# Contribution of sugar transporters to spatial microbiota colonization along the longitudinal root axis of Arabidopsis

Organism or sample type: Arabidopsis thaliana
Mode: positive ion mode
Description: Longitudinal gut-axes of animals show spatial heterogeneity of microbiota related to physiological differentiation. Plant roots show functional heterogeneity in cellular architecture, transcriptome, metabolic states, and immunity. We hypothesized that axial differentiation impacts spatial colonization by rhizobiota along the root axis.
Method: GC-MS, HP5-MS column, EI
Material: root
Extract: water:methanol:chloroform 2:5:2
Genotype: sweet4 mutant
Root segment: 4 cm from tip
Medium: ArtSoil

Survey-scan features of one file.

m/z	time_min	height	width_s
294.1	13.52	5.9e3	2
306.1	13.52	4.6e3	2
277.1	13.52	4.4e3	2
322.1	13.52	4.1e3	2
190.0	13.52	3.4e3	2
331.1	13.52	3.0e3	2
319.1	13.52	1.7e4	2
117.0	13.52	1.6e4	2
189.0	13.52	1.4e4	2
511.3	13.52	4.4e3	2
421.1	13.52	2.8e3	2
379.1	13.52	2.4e3	2
222.0	13.52	2.3e3	2
266.0	13.52	2.4e3	2
192.0	13.52	1.8e3	2
256.0	13.53	4.9e3	2
445.1	13.53	8.2e3	2
370.1	13.53	7.6e3	1
387.1	13.53	4.0e3	2
341.0	13.53	3.9e3	2
328.0	13.53	3.0e3	2
241.0	13.53	2.7e3	4
225.0	13.53	2.3e3	2
285.0	13.53	2.1e3	2
388.1	13.53	1.7e3	2
315.1	13.53	1.1e4	2
211.0	13.53	7.0e3	3
373.1	13.53	2.8e3	2
314.1	13.53	2.4e3	2
389.1	13.53	1.9e3	2
140.1	13.56	8.0e3	2
102.0	13.56	5.0e3	3
202.1	13.56	3.9e3	2
162.0	13.56	2.2e3	2
132.0	13.56	1.6e4	2
188.1	13.56	1.5e4	2
216.1	13.56	1.2e4	1
72.1	13.56	1.1e4	2
228.1	13.56	1.1e4	2
146.1	13.56	1.1e4	2
